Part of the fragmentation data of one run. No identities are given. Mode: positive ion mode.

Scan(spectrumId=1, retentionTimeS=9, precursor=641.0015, ms2=[(122.059,356),(361.899,356),(411.204,331),(418.973,369),(431.919,312),(459.851,356),(490.113,350),(497.815,331),(545.101,426),(602.018,999)])

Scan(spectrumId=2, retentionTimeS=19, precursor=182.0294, ms2=[(80.944,347),(81.955,270),(97.969,999),(112.971,301),(113.964,386),(124.970,237),(126.988,409),(130.982,619),(144.997,578),(159.012,359)])

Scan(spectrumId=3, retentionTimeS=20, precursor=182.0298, ms2=[(78.966,149),(97.969,999),(100.933,173),(108.975,294),(113.963,449),(118.944,272),(126.986,160),(130.984,234),(144.998,232),(159.014,228)])

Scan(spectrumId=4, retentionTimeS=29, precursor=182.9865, ms2=[(94.962,138),(97.968,999),(101.950,239),(112.968,157),(113.963,500),(115.978,188),(116.971,279),(118.940,225),(130.981,162),(131.012,145)])

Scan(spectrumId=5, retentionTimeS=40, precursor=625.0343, ms2=[(393.972,37),(475.992,34),(477.989,53),(540.005,153),(541.007,34),(558.016,47),(622.028,999),(623.031,304)])

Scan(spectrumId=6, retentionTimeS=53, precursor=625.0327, ms2=[(455.986,30),(475.994,35),(477.988,58),(540.006,125),(541.008,39),(558.015,58),(622.029,999),(623.030,289)])

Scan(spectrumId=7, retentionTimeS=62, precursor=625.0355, ms2=[(393.970,46),(415.971,36),(475.993,33),(477.989,74),(540.004,137),(541.008,39),(558.015,54),(622.028,999),(623.031,390)])

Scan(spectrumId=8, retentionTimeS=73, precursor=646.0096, ms2=[(172.092,82),(337.174,73),(356.905,76),(381.053,76),(382.009,92),(433.884,95),(506.158,76),(538.456,89),(579.274,111),(644.006,999)])

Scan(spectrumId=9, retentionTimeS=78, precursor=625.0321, ms2=[(393.972,35),(415.972,33),(455.987,32),(475.992,37),(477.989,54),(540.004,133),(541.008,42),(558.015,49),(622.028,999),(623.030,357)])

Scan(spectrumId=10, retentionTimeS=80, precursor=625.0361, ms2=[(393.969,35),(413.978,30),(475.991,44),(477.989,50),(540.005,125),(541.007,32),(558.017,58),(622.029,999),(623.031,347)])

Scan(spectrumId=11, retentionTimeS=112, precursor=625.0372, ms2=[(393.971,33),(455.987,30),(475.993,36),(477.988,62),(540.005,126),(558.014,52),(622.028,999),(623.031,331)])

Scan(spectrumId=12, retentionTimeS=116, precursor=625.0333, ms2=[(393.972,41),(475.992,36),(477.990,61),(540.005,165),(541.007,37),(558.015,51),(622.028,999),(623.030,352)])

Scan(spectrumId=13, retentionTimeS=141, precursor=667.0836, ms2=[(477.990,36),(540.005,106),(622.028,999),(623.032,193)])

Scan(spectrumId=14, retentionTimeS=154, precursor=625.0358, ms2=[(393.970,50),(455.986,45),(475.993,39),(477.989,75),(540.005,155),(541.008,45),(558.014,63),(622.028,999),(623.031,380)])

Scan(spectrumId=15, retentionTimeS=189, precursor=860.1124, ms2=[(107.967,77),(172.097,232),(239.089,999),(240.088,204),(501.023,69),(516.955,68),(598.685,65),(673.898,86),(739.643,67),(846.940,89)])

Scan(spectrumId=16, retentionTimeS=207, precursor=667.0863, ms2=[(172.111,44),(460.013,43),(477.995,61),(520.011,41),(540.005,149),(622.030,999),(622.142,60),(623.030,193),(623.379,53),(624.039,56)])

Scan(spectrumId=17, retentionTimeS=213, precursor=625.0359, ms2=[(393.969,40),(477.989,49),(540.006,144),(541.006,49),(558.015,56),(622.028,999),(623.031,329)])

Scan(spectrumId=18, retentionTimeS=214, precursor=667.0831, ms2=[(540.008,104),(622.028,999),(623.032,128),(624.029,47)])

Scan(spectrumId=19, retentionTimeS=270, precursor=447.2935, ms2=[(145.019,79),(156.115,78),(172.096,80),(175.126,69),(249.946,72),(258.121,74),(261.187,74),(306.867,80),(306.909,67),(447.291,999)])

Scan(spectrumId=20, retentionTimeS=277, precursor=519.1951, ms2=[(107.965,62),(158.081,66),(164.921,67),(172.959,78),(180.954,67),(257.942,64),(327.219,100),(329.901,69),(335.988,62),(519.193,999)])

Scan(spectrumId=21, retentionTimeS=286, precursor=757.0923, ms2=[(136.072,367),(163.090,107),(172.091,94),(350.906,119),(532.791,110),(539.982,102),(624.064,107),(644.009,999),(645.019,139),(663.082,98)])

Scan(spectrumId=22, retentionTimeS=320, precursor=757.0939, ms2=[(136.074,228),(137.080,143),(226.952,121),(348.801,135),(509.267,179),(622.043,163),(644.007,999),(645.019,135),(655.685,141),(719.924,117)])

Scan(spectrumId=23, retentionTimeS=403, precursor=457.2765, ms2=[(87.043,96),(132.086,84),(172.099,87),(219.096,90),(228.912,83),(246.894,84),(321.797,89),(348.382,91),(455.187,111),(457.276,999)])

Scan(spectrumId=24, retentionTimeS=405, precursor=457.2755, ms2=[(130.094,110),(134.065,112),(135.948,108),(166.100,103),(172.093,153),(180.887,113),(313.207,106),(341.176,105),(455.224,105),(457.273,999)])

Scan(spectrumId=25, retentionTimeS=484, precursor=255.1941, ms2=[(87.047,97),(120.081,999),(121.085,88),(135.105,88),(169.088,138),(170.096,260),(196.113,559),(197.116,142),(212.143,159),(255.194,206)])

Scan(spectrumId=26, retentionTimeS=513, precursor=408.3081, ms2=[(94.024,303),(108.042,225),(136.073,237),(150.089,182),(164.102,340),(178.121,392),(206.153,220),(221.173,220),(250.179,999),(266.173,319)])

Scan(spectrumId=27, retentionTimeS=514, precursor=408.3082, ms2=[(136.074,208),(150.088,205),(178.120,208),(192.136,185),(206.150,213),(221.172,143),(248.159,227),(250.178,999),(251.181,302),(266.170,323)])

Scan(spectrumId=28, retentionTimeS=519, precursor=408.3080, ms2=[(122.059,143),(150.089,148),(164.105,157),(178.121,303),(192.137,213),(206.151,383),(221.172,236),(250.177,999),(251.180,177),(266.174,176)])

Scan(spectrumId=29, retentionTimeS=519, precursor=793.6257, ms2=[(150.089,120),(164.105,115),(178.120,134),(206.152,190),(220.167,129),(221.175,915),(250.178,999),(251.181,119),(266.171,358),(362.302,154)])

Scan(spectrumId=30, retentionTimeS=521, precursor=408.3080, ms2=[(94.027,215),(136.073,280),(150.087,185),(164.106,154),(178.121,250),(192.135,169),(206.152,210),(250.177,999),(251.180,161),(266.172,147)])

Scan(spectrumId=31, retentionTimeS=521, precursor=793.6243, ms2=[(150.090,156),(164.103,241),(192.138,214),(221.176,834),(222.179,235),(248.160,171),(250.178,999),(251.180,252),(266.173,276),(362.299,230)])

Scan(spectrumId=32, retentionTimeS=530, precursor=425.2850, ms2=[(95.049,115),(100.971,119),(101.071,160),(162.055,143),(163.156,147),(173.100,122),(179.134,117),(213.008,143),(365.193,156),(425.286,999)])

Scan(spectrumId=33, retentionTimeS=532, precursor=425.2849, ms2=[(83.083,91),(130.092,73),(187.081,75),(199.095,84),(242.293,72),(275.183,68),(280.119,76),(300.133,65),(341.248,70),(425.286,999)])

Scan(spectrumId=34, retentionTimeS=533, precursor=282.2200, ms2=[(80.949,129),(106.070,141),(134.097,875),(135.102,275),(184.072,120),(186.113,175),(210.125,233),(211.128,139),(215.894,123),(282.221,999)])

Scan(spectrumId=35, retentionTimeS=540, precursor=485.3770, ms2=[(87.045,174),(172.097,999),(173.095,190),(176.956,74),(186.116,184),(194.080,135),(254.097,393),(268.114,103),(483.295,97),(485.377,643)])

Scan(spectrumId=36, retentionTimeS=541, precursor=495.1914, ms2=[(107.967,87),(172.100,241),(235.207,105),(251.196,133),(260.929,99),(268.106,94),(367.273,103),(368.298,111),(411.094,95),(495.192,999)])

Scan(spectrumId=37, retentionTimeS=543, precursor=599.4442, ms2=[(107.967,74),(119.089,87),(146.091,84),(149.087,108),(284.817,74),(307.855,82),(416.992,100),(516.148,79),(563.362,94),(599.446,999)])

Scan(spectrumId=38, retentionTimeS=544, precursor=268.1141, ms2=[(87.044,334),(98.983,113),(101.058,999),(118.037,111),(172.096,460),(173.103,118),(186.112,500),(187.116,107),(210.126,116),(225.102,122)])

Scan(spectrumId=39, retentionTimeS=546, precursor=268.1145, ms2=[(86.065,104),(87.044,469),(101.059,999),(101.097,144),(172.095,271),(186.112,456),(187.119,115),(196.115,112),(210.107,111),(237.150,107)])

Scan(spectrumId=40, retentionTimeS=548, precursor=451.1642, ms2=[(113.102,138),(120.973,138),(155.075,151),(172.097,326),(185.076,136),(271.163,160),(319.873,126),(408.231,145),(425.077,132),(451.164,999)])

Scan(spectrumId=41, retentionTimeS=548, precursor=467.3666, ms2=[(172.096,47),(200.128,38),(206.115,34),(284.819,41),(287.095,34),(287.169,65),(288.174,35),(323.174,34),(330.159,36),(467.365,999)])

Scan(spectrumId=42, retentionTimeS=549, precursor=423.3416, ms2=[(95.051,62),(109.102,51),(149.052,66),(158.997,53),(165.114,52),(172.095,150),(173.097,79),(184.894,81),(254.096,61),(423.341,999)])

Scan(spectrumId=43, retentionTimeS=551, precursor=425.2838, ms2=[(127.108,123),(135.112,101),(158.989,114),(172.097,123),(182.156,106),(184.891,164),(300.142,124),(324.329,106),(423.339,298),(425.282,999)])

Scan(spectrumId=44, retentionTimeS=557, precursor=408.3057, ms2=[(108.041,213),(137.079,175),(178.121,246),(186.116,186),(192.135,298),(221.170,325),(222.172,322),(250.175,999),(252.159,175),(267.174,197)])

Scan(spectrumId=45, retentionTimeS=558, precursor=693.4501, ms2=[(80.055,205),(102.067,353),(117.089,356),(124.081,608),(133.088,295),(146.093,301),(168.105,231),(190.120,399),(437.209,249),(693.448,999)])

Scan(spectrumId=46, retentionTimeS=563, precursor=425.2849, ms2=[(87.045,133),(124.089,111),(128.987,98),(148.994,130),(172.100,155),(174.993,178),(189.007,101),(296.071,103),(423.336,109),(425.285,999)])

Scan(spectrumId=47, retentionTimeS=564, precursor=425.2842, ms2=[(87.045,82),(167.041,57),(172.096,84),(210.113,55),(347.160,67),(387.028,55),(408.369,60),(423.214,99),(423.346,111),(425.284,999)])

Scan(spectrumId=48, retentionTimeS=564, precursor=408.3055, ms2=[(87.043,458),(128.083,519),(162.113,465),(172.097,991),(178.119,557),(186.106,450),(214.255,549),(250.175,999),(266.181,511),(266.985,450)])

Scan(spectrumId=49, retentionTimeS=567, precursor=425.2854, ms2=[(141.024,92),(172.094,120),(179.005,284),(180.980,117),(214.986,127),(229.003,123),(256.153,100),(347.146,119),(423.276,92),(425.286,999)])

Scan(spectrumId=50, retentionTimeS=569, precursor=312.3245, ms2=[(102.090,187),(109.100,146),(123.088,114),(136.094,90),(172.097,82),(214.212,78),(228.229,72),(230.150,106),(310.308,78),(312.324,999)])

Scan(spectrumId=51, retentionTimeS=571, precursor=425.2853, ms2=[(159.032,70),(172.096,99),(178.999,66),(185.005,66),(185.047,68),(186.119,64),(214.001,72),(247.074,75),(297.061,66),(425.286,999)])

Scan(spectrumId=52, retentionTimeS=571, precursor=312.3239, ms2=[(130.126,118),(172.093,133),(174.075,111),(182.097,109),(184.120,109),(189.111,121),(213.141,114),(254.141,128),(296.158,121),(312.324,999)])

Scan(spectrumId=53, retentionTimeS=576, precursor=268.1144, ms2=[(87.044,398),(88.048,97),(98.986,131),(101.060,999),(102.063,135),(112.074,139),(172.097,241),(186.111,421),(187.114,123),(227.135,110)])

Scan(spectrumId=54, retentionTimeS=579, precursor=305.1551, ms2=[(101.055,163),(104.900,114),(131.089,118),(137.004,104),(172.107,145),(191.078,114),(206.995,157),(263.128,126),(303.282,120),(305.157,999)])

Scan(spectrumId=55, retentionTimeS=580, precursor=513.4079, ms2=[(80.949,69),(156.025,59),(172.094,221),(186.113,205),(188.113,65),(268.113,120),(281.131,55),(282.128,64),(357.050,75),(513.409,999)])

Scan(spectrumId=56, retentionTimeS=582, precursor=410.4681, ms2=[(87.043,118),(114.095,101),(167.079,104),(172.097,132),(173.035,103),(214.256,164),(221.171,114),(250.173,162),(256.940,101),(410.470,999)])

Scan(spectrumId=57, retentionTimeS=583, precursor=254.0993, ms2=[(86.063,76),(87.044,689),(89.048,61),(125.086,56),(130.085,57),(151.059,57),(172.095,999),(173.102,293),(197.113,74),(210.081,67)])

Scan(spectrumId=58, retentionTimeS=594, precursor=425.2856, ms2=[(80.057,93),(89.057,96),(97.101,76),(137.051,93),(172.100,225),(222.238,78),(240.229,77),(255.107,75),(263.099,96),(425.286,999)])

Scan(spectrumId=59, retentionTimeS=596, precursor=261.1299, ms2=[(87.045,158),(100.080,129),(101.062,107),(119.052,141),(130.087,116),(192.872,112),(205.135,114),(218.090,165),(259.109,114),(261.134,999)])

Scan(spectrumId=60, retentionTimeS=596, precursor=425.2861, ms2=[(93.073,69),(130.083,99),(208.027,69),(235.019,69),(254.101,125),(272.154,78),(312.314,70),(359.170,78),(423.267,70),(425.284,999)])

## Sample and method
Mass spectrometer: maXis
Sample: run type: blank; method: C18 reversed phase, positive mode, LC-MS/MS, maXis Impact
Title: Swab background analysis of catchall buccal swabs
Accession: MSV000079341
